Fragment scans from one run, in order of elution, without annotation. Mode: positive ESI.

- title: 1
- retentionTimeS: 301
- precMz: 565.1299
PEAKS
379.077:0.38 409.093:0.89 427.101:1.00 428.110:0.31 445.107:0.28 469.114:0.36 481.115:0.40 493.111:0.33
499.127:0.43 511.126:0.73 529.136:0.68 530.127:0.31 547.143:0.74 548.144:0.29

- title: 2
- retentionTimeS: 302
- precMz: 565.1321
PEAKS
379.080:0.42 409.091:1.00 410.096:0.34 427.102:0.94 428.099:0.36 445.109:0.49 457.110:0.31 469.115:0.30
481.110:0.43 499.121:0.43 511.129:0.79 529.137:0.82 530.154:0.28 547.142:0.52

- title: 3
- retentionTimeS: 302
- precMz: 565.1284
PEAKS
379.082:0.26 409.094:0.83 427.106:1.00 445.109:0.40 457.120:0.32 469.115:0.25 475.111:0.27 481.117:0.28
493.115:0.28 499.120:0.33 511.127:0.73 512.127:0.26 529.128:0.55 547.143:0.54

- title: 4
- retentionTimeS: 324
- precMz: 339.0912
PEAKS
69.035:0.07 81.035:0.06 85.025:0.07 89.042:0.05 99.062:0.10 117.035:0.08 145.030:0.17 149.059:0.08
177.055:1.00 178.064:0.11

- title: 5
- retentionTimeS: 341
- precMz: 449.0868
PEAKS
100.970:0.05 153.017:0.07 163.036:0.13 183.094:0.08 287.055:1.00 288.055:0.19 289.072:0.67 290.080:0.08

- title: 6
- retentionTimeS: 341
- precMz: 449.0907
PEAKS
127.037:0.04 149.088:0.03 163.047:0.05 287.056:1.00 288.057:0.10 289.074:0.37 290.076:0.03

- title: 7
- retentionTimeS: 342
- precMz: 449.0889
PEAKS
85.026:0.02 121.105:0.02 149.090:0.03 153.015:0.05 287.056:1.00 288.060:0.15 289.070:0.24 290.072:0.03

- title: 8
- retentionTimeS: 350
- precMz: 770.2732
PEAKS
69.032:0.10 148.112:1.00 149.112:0.20 156.871:0.16 163.036:0.36 325.099:0.32

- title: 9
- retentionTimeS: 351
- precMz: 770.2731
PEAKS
133.110:0.09 148.113:1.00 149.112:0.13 163.036:0.23 309.092:0.11 325.089:0.28 326.104:0.10

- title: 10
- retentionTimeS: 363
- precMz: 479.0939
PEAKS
85.029:0.04 93.070:0.03 135.047:0.03 147.052:0.04 163.040:0.86 164.041:0.12 181.055:0.04 203.064:0.03
287.051:0.04 317.069:1.00 318.070:0.23 318.143:0.03 325.094:0.22 326.092:0.03

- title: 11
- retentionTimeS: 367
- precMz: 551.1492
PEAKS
145.039:0.05 177.055:1.00 177.145:0.02 178.064:0.11 195.064:0.03 321.096:0.06 321.152:0.03 339.106:0.13
340.105:0.03

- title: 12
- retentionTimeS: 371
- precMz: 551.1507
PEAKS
85.028:0.02 145.032:0.03 177.055:1.00 177.139:0.03 178.060:0.11 179.065:0.03 195.067:0.03 321.100:0.05
322.091:0.02 339.110:0.11 340.110:0.04

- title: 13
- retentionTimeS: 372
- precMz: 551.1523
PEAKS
145.029:0.02 177.055:1.00 178.057:0.13 195.065:0.03 321.094:0.06 339.107:0.16 340.122:0.02

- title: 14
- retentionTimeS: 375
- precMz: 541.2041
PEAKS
81.072:0.12 121.100:0.09 127.036:0.10 145.053:0.08 149.097:1.00 150.099:0.09 167.106:0.74 168.111:0.12
177.055:0.12 293.140:0.17 311.152:0.38 312.152:0.16 329.161:0.31 330.168:0.10

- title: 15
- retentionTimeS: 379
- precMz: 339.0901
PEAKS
69.033:0.08 81.044:0.07 85.025:0.11 89.037:0.07 99.080:0.06 117.034:0.16 137.056:0.11 145.027:0.26
152.057:0.06 163.041:0.07 177.054:1.00 178.058:0.10 187.084:0.07 219.071:0.06

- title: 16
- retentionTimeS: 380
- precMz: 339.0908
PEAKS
69.029:0.04 81.034:0.13 85.030:0.09 117.034:0.05 119.090:0.05 137.064:0.06 145.030:0.27 146.031:0.04
163.044:0.04 177.055:1.00 178.061:0.04 187.075:0.04 259.081:0.04 291.104:0.07

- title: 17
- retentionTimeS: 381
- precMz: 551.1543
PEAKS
145.028:0.03 177.055:1.00 178.058:0.11 195.065:0.05 321.096:0.06 339.108:0.14 340.111:0.04

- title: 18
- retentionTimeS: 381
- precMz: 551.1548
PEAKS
145.029:0.02 177.055:1.00 178.060:0.11 195.065:0.05 321.099:0.07 339.109:0.11

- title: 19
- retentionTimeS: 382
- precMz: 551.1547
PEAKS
145.027:0.03 177.055:1.00 178.059:0.11 195.066:0.04 321.096:0.06 339.107:0.12 340.110:0.02

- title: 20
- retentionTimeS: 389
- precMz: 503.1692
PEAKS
85.028:0.25 137.061:1.00 161.057:0.14 163.075:0.10 175.077:0.31 176.076:0.08 199.084:0.14 263.100:0.10
279.105:0.13 291.100:0.13 292.103:0.08 311.130:0.24 312.140:0.08 323.120:0.16

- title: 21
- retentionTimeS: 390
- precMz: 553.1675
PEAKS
145.029:0.02 177.055:1.00 178.058:0.16 195.066:0.05 321.099:0.06 339.106:0.12 340.116:0.03

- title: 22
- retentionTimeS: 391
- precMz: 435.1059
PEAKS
81.031:0.06 85.065:0.05 93.071:0.09 107.086:0.05 135.122:0.06 145.044:0.06 153.021:0.05 177.052:0.07
271.064:0.17 272.069:0.15 273.075:1.00 274.074:0.12

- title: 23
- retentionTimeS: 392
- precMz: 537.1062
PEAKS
110.031:0.05 137.065:0.08 153.021:0.09 177.057:0.11 178.057:0.08 289.075:1.00 290.080:0.15 337.100:0.06
342.186:0.06 397.079:0.05

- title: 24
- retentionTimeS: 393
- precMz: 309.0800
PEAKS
69.034:0.11 91.053:0.05 97.027:0.09 103.050:0.10 119.049:0.09 131.049:0.32 147.044:1.00 148.050:0.07
148.114:0.20 149.098:0.10 163.034:0.04 163.075:0.06 165.048:0.04 177.055:0.06

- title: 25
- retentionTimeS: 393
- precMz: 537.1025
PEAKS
145.051:0.06 145.097:0.05 153.021:0.18 163.031:0.09 177.050:0.33 187.141:0.05 289.069:1.00 290.075:0.18
321.096:0.05 340.270:0.05

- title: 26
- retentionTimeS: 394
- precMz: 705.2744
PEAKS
123.115:0.06 169.124:0.73 170.127:0.08 177.055:0.10 187.134:0.07 195.063:0.06 229.143:0.08 277.145:0.09
295.151:0.09 313.159:0.07 313.196:0.09 331.176:1.00 332.181:0.24 507.214:0.06

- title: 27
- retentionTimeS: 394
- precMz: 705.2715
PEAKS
81.075:0.06 123.118:0.08 127.041:0.05 169.122:0.71 170.127:0.09 177.052:0.09 187.132:0.09 229.150:0.05
277.144:0.12 295.154:0.18 313.166:0.08 331.177:1.00 332.183:0.18 507.231:0.07

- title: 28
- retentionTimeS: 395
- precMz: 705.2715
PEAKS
109.033:0.04 123.118:0.06 169.123:0.60 170.127:0.08 177.054:0.06 187.130:0.08 195.067:0.10 277.142:0.05
295.155:0.17 313.162:0.06 331.177:1.00 332.176:0.16 489.206:0.04 507.227:0.04

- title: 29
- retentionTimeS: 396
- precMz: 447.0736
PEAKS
161.075:0.03 271.061:1.00 272.065:0.15 287.052:0.18 288.060:0.04 309.101:0.03

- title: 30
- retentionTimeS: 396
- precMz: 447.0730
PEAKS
105.067:0.03 119.052:0.02 271.063:1.00 272.021:0.02 272.065:0.24 287.056:0.18

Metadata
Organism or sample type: Eremophila deserti
Instrument: micrOTOF-Q II
Study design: Leaf extracts of 291 species and subspecies of the plant tribe Myoporeae, mainly Eremophila, were profiled by untargeted LC-MS/MS to build a molecular network of chemical diversity. Samples are grouped by phylogenetic clade, leaf traits, pollination, distribution and traditional use. Pooled QC samples are included.
Preparation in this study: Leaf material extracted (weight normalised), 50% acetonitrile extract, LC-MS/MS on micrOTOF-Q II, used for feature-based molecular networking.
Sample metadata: material: leaf extract; phylogenetic clade: ag; setting: widespread
Dataset: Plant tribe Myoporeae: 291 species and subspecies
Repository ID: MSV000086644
